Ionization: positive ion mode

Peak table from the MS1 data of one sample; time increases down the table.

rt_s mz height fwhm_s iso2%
1031 703.533 9.1e1 3 -
1031 371.277 8.1e1 5 -
1031 417.304 7.5e1 5 -
1031 583.580 7.1e1 5 -
1031 584.476 1.2e2 4 -
1031 451.386 1.1e2 45 -
1031 640.550 1.0e2 4 -
1031 497.373 6.4e1 7 -
1031 694.685 5.9e1 7 -
1031 367.310 5.2e1 10 -
1032 612.516 1.2e2 6 -
1032 465.397 1.1e2 20 -
1032 641.531 8.6e1 6 -
1032 500.397 7.1e1 6 -
1032 610.167 6.9e1 13 -
1032 737.534 6.8e1 4 -
1032 748.516 6.7e1 5 -
1032 626.537 1.3e2 5 -
1032 527.417 1.2e2 25 -
1032 591.541 1.2e2 7 -
1032 452.392 1.2e2 14 -
1032 585.469 9.1e1 3 -
1032 766.520 8.9e1 4 -
1032 395.331 8.2e1 17 -
1032 736.526 6.3e1 4 -
1032 716.676 5.6e1 7 -
1032 503.332 5.0e1 4 -
1032 525.399 4.5e1 4 -
1032 434.368 4.2e1 5 -
1032 774.557 4.1e1 8 -
1033 731.474 1.3e2 5 -
1033 609.585 1.2e2 7 -
1033 670.575 1.2e2 4 -
1033 530.430 1.1e2 11 -
1033 503.409 1.1e2 12 -
1033 273.162 1.0e2 8 -
1033 583.470 9.7e1 4 -
1033 701.545 9.0e1 4 -
1033 704.669 8.5e1 7 -
1033 689.536 8.2e1 4 -
1033 291.248 5.2e1 10 -
1033 898.742 4.9e1 3 -
1034 690.638 1.2e2 8 -
1034 559.470 1.1e2 8 -
1034 685.422 1.1e2 5 -
1034 647.596 1.0e2 8 -
1034 423.337 9.2e1 5 -
1034 649.614 9.1e1 4 -
1034 453.399 8.7e1 7 -
1034 553.533 8.6e1 17 -
1034 617.450 8.3e1 7 -
1034 754.640 7.1e1 6 -
1034 406.331 4.6e1 3 -
1034 729.550 3.7e1 5 -
1034 747.528 1.0e2 4 -
1034 481.426 9.9e1 9 -
1034 674.635 9.7e1 4 -
1034 732.498 8.5e1 7 -
1034 511.484 8.5e1 3 -
1034 734.715 4.8e1 6 -
1034 561.386 4.7e1 5 -
1035 728.607 1.1e2 4 -
1035 504.430 1.1e2 18 -
1035 568.464 1.0e2 5 -
1035 535.470 1.2e2 5 -
1035 698.597 1.2e2 9 -
1035 539.509 1.1e2 3 -
1035 583.481 9.8e1 3 -
1035 643.543 9.2e1 4 -
1035 429.308 8.7e1 14 -
1035 420.321 8.6e1 5 -
1035 597.488 6.4e1 5 -
1035 355.284 4.5e1 5 -
1036 518.449 1.2e2 11 -
1036 703.541 1.1e2 8 -
1036 596.484 8.7e1 5 -
1036 663.626 8.4e1 4 -
1036 625.518 6.9e1 5 -
1036 426.394 5.0e1 12 -
1036 717.519 4.2e1 5 -
1036 527.524 4.2e1 5 -
1036 551.512 1.3e2 11 -
1036 424.359 1.3e2 18 -
1036 595.576 1.1e2 10 -
1036 525.496 1.1e2 7 -
1036 493.431 1.1e2 22 -
1036 547.468 1.1e2 3 -
1036 491.413 1.0e2 17 -
1036 561.494 9.9e1 6 -
1036 661.612 8.4e1 13 -
1036 450.384 8.3e1 7 -
1036 744.550 7.1e1 8 -
1036 539.418 6.0e1 7 -
1036 431.321 4.7e1 9 -
1036 832.207 4.7e1 4 -
1036 377.313 4.4e1 4 -
1036 802.582 3.8e1 5 -
1037 490.415 9.4e1 13 -
1037 399.306 8.3e1 12 -
1037 423.346 7.6e1 12 -
1037 500.401 6.3e1 9 -
1037 349.284 4.5e1 10 -
1037 781.630 4.5e1 5 -
1037 674.624 1.3e2 6 -
1037 668.585 1.1e2 5 -
1037 459.340 1.1e2 10 -
1037 217.105 9.0e1 22 -
1037 488.390 8.4e1 12 -
1037 644.470 6.6e1 5 -
1037 460.355 6.5e1 7 -
1037 716.670 5.0e1 4 -
1037 525.394 4.9e1 4 -
1037 195.124 4.5e1 8 -
1037 702.198 4.2e1 7 -
1038 575.513 9.3e1 8 -
1038 425.367 7.5e1 12 -
1038 660.485 7.2e1 6 -
1038 702.664 7.0e1 13 -
1038 689.169 5.5e1 6 -
1038 412.367 4.2e1 2 -
1038 603.524 1.3e2 25 -
1038 521.465 1.2e2 8 -
1038 464.402 1.0e2 14 -
1038 516.427 9.1e1 10 -
1038 577.375 5.0e1 9 -
1038 385.296 5.0e1 4 -
1038 430.316 4.3e1 11 -
1039 763.500 1.3e2 6 -
1039 547.477 1.2e2 8 -
1039 599.495 1.0e2 8 -
1039 706.661 9.8e1 4 -
1039 489.398 9.0e1 5 -
1039 568.455 8.9e1 5 -
1039 476.397 8.5e1 5 -
1039 533.358 7.7e1 8 -
1039 497.471 7.5e1 6 -
1039 581.464 6.0e1 5 -
1039 444.330 3.6e1 5 -
1039 699.568 1.3e2 9 -
1039 507.438 1.3e2 9 -
1039 585.480 1.1e2 12 -
1039 704.504 5.6e1 4 -
1039 322.290 5.2e1 14 -
1039 759.584 4.9e1 4 -
1039 689.659 4.2e1 6 -
1039 619.407 4.0e1 5 -
1040 466.413 1.2e2 7 -
1040 688.632 8.5e1 3 -
1040 501.399 8.4e1 8 -
1040 689.520 7.3e1 5 -
1040 556.564 6.2e1 12 -
1040 621.404 3.5e1 5 -
1040 598.502 1.2e2 4 -
1040 647.595 1.1e2 5 -
1040 391.282 1.1e2 9 -
1040 525.489 1.0e2 4 -
1040 553.536 9.9e1 7 -
1040 408.348 8.1e1 12 -
1040 953.643 7.7e1 4 -
1040 717.527 5.8e1 2 -
1040 693.683 4.1e1 5 -
1041 770.565 1.1e2 4 -
1041 517.425 1.0e2 5 -
1041 621.589 1.0e2 12 -
1041 567.547 1.0e2 7 -
1041 627.518 9.0e1 4 -
1041 693.469 8.3e1 8 -
1041 742.613 8.1e1 4 -
1041 411.353 6.6e1 14 -
1041 471.353 5.9e1 10 -
1041 786.612 5.8e1 3 -
1041 470.458 5.4e1 7 -
1041 349.287 4.2e1 18 -
1041 182.191 3.7e1 11 -
1041 545.461 1.0e2 8 -
1041 463.385 1.0e2 17 -
1041 686.620 1.0e2 2 -
1041 467.408 9.4e1 3 -
1041 688.515 9.4e1 8 -
1041 703.531 9.2e1 10 -
1041 511.481 9.1e1 11 -
1041 498.490 6.9e1 8 -
1041 371.270 6.7e1 3 -
1041 705.507 6.5e1 3 -
1041 704.677 5.9e1 5 -
1041 949.685 4.9e1 3 -
1041 570.575 4.7e1 4 -
1041 1000.268 3.7e1 8 -
1042 568.556 1.3e2 5 -
1042 507.443 1.2e2 4 -
1042 909.626 9.7e1 4 -
1042 540.424 9.0e1 4 -
1042 740.610 7.3e1 5 -
1042 446.333 6.5e1 4 -
1042 487.371 1.2e2 16 -
1042 904.663 1.0e2 4 -
1042 499.388 1.0e2 13 -
1042 515.414 9.2e1 10 -
1042 612.156 7.8e1 5 -
1042 436.376 7.3e1 25 -
1042 455.420 6.5e1 5 -
1042 918.678 5.3e1 7 -
1042 406.320 4.3e1 7 -
1043 523.473 1.2e2 9 -
1043 674.623 1.2e2 5 -
1043 473.357 1.2e2 22 -
1043 481.433 9.7e1 7 -
1043 716.540 7.8e1 13 -
1043 448.379 6.2e1 7 -
1043 336.290 5.6e1 13 -
1043 354.282 5.3e1 6 -
1043 998.256 5.3e1 7 -
1043 215.126 5.2e1 21 -
1043 419.318 1.2e2 12 -
1043 452.395 1.2e2 10 -
1043 865.596 1.1e2 4 -
1043 672.614 1.0e2 5 -
1043 569.451 9.5e1 4 -
1043 525.497 9.1e1 3 -
1043 633.591 8.9e1 7 -
1043 706.652 8.6e1 5 -
1043 395.326 8.2e1 13 -
1043 697.587 7.1e1 5 -
1043 667.551 6.6e1 5 -
1043 358.255 4.7e1 4 -
1043 832.612 4.7e1 4 -
1043 511.381 4.1e1 6 -
1044 692.672 8.8e1 11 -
1044 379.300 8.4e1 10 -
1044 555.437 7.8e1 12 -
1044 874.665 5.7e1 3 -
1044 381.324 5.7e1 5 -
1044 472.365 4.0e1 3 -
1044 537.487 1.3e2 7 -
1044 557.452 1.2e2 8 -
1044 660.621 1.1e2 8 -
1044 559.473 1.0e2 10 -
1044 690.660 9.3e1 8 -
1044 663.635 9.1e1 8 -
1044 544.465 8.8e1 4 -
1044 686.529 8.3e1 7 -
1044 488.399 7.6e1 7 -
1044 644.474 7.1e1 12 -
1044 830.631 6.5e1 5 -
1044 610.172 6.0e1 14 -
1044 367.318 5.9e1 8 -
1044 621.393 4.2e1 4 -
1045 496.461 1.3e2 3 -
1045 821.579 9.9e1 4 -
1045 466.416 9.4e1 6 -
1045 397.334 8.3e1 33 -
1045 704.668 7.8e1 7 -
1045 514.415 6.6e1 12 -
1045 812.657 4.9e1 4 -
1045 385.281 4.5e1 5 -
1045 392.293 3.5e1 3 -
1045 591.531 1.3e2 11 -
1045 676.630 1.2e2 4 -
1045 599.505 1.2e2 5 -
1045 493.424 1.1e2 5 -
1045 494.452 1.1e2 4 -
1045 478.417 1.1e2 29 -
1045 617.465 7.8e1 9 -
1045 554.433 7.7e1 10 -
1045 788.596 6.0e1 4 -
1045 708.491 5.5e1 3 -
1046 628.536 1.3e2 3 -
1046 273.165 1.2e2 46 -
1046 455.392 8.6e1 5 -
1046 417.303 7.3e1 4 -
1046 740.622 7.3e1 3 -
1046 462.391 7.3e1 26 -
1046 718.672 7.0e1 6 -
1046 787.624 5.2e1 2 -
1046 412.377 4.3e1 5 -
1046 484.477 4.2e1 4 -
1046 568.565 1.2e2 5 -
1046 495.446 1.0e2 6 -
1046 616.446 9.6e1 10 -
1046 643.531 9.3e1 3 -
1046 669.564 8.8e1 7 -
1046 453.404 8.4e1 7 -
1046 786.608 7.6e1 4 -
1046 582.440 4.7e1 6 -
1046 444.329 3.9e1 4 -
1047 589.517 1.3e2 4 -
1047 532.462 1.2e2 17 -
1047 547.471 1.1e2 13 -
1047 682.604 8.9e1 4 -
1047 652.651 8.5e1 4 -
1047 489.329 7.6e1 2 -
1047 725.592 5.6e1 7 -
1047 426.389 5.0e1 8 -
1047 689.509 9.7e1 8 -
1047 407.328 9.0e1 49 -
1047 568.459 8.3e1 4 -
1047 540.421 6.6e1 3 -
1047 711.612 5.8e1 4 -
1047 336.284 5.5e1 6 -
1047 402.282 5.2e1 5 -
1048 836.551 1.0e2 3 -
1048 530.439 1.0e2 5 -
1048 727.464 9.1e1 2 -
1048 599.494 9.0e1 6 -
1048 876.607 8.6e1 5 -
1048 828.490 7.7e1 3 -
1048 423.350 7.6e1 3 -
1048 796.527 5.3e1 3 -
1048 434.366 5.2e1 6 -
1048 661.476 5.0e1 4 -
1048 609.569 1.3e2 3 -
1048 678.648 1.1e2 9 -
1048 504.428 1.0e2 5 -
1048 746.552 9.3e1 6 -
1048 660.482 7.1e1 13 -
1048 497.385 6.2e1 3 -
1048 738.636 5.9e1 4 -
1048 322.290 4.8e1 10 -
1048 195.123 4.7e1 9 -
1049 612.506 1.3e2 3 -
1049 582.573 1.3e2 4 -
1049 660.610 1.2e2 5 -
1049 649.608 1.0e2 8 -
1049 417.314 6.3e1 4 -
1049 456.441 5.1e1 11 -
1049 662.636 1.3e2 4 -
1049 561.483 1.2e2 4 -
1049 682.590 9.9e1 5 -
1049 637.616 9.3e1 10 -
1049 711.593 6.0e1 4 -
1050 558.474 1.1e2 18 -
1050 452.400 1.1e2 10 -
1050 477.402 1.0e2 20 -
1050 647.584 9.8e1 8 -
1050 645.489 9.8e1 7 -
1050 439.380 8.0e1 14 -
1050 597.593 6.6e1 4 -
1050 747.535 6.4e1 4 -
1050 498.489 6.2e1 13 -
1050 486.382 6.2e1 13 -
1050 832.648 4.7e1 6 -
1050 406.328 4.5e1 4 -
1050 540.529 1.3e2 15 -
1050 644.586 1.2e2 9 -
1050 712.607 1.1e2 17 -
1050 657.553 1.0e2 8 -
1050 489.402 9.9e1 6 -
1050 490.421 9.1e1 7 -
1050 391.279 8.1e1 8 -
1050 832.214 8.0e1 25 -
1050 449.376 7.4e1 5 -
1050 423.343 7.3e1 5 -
1050 663.443 7.1e1 5 -
1050 661.455 6.4e1 4 -
1050 768.662 5.6e1 6 -
1050 751.495 4.9e1 4 -
1050 229.142 3.9e1 3 -
1051 531.432 1.3e2 3 -
1051 545.454 1.1e2 11 -
1051 504.432 1.1e2 16 -
1051 467.405 9.5e1 3 -
1051 541.432 9.2e1 16 -
1051 611.501 9.0e1 4 -
1051 495.454 8.5e1 4 -
1051 488.393 7.7e1 3 -
1051 693.658 5.4e1 5 -
1051 610.610 1.2e2 3 -
1051 509.459 1.2e2 9 -
1051 621.582 1.1e2 5 -
1051 664.651 1.0e2 5 -
1051 561.495 1.0e2 5 -
1051 515.411 8.8e1 7 -
1051 669.570 7.8e1 4 -
1051 732.547 7.4e1 5 -
1051 717.537 5.6e1 5 -
1051 433.343 5.3e1 11 -
1051 569.577 5.2e1 7 -
1051 898.728 5.1e1 10 -
1051 457.334 4.1e1 3 -
1052 551.507 1.3e2 12 -
1052 441.353 1.2e2 5 -
1052 549.500 9.8e1 3 -
1052 595.581 9.7e1 10 -
1052 391.286 8.8e1 3 -
1052 379.295 8.2e1 4 -
1052 411.348 7.2e1 11 -
1052 697.580 6.8e1 4 -
1052 471.357 6.5e1 22 -
1052 422.361 6.3e1 23 -
1052 834.213 6.1e1 20 -
1052 786.619 5.5e1 2 -
1052 718.684 5.3e1 4 -
1052 570.576 4.7e1 5 -
1052 354.281 4.6e1 3 -
1052 579.537 1.3e2 5 -
1052 478.423 1.3e2 15 -
1052 612.518 1.2e2 5 -
1052 481.434 1.0e2 10 -
1052 539.517 8.8e1 11 -
1052 746.543 8.5e1 8 -
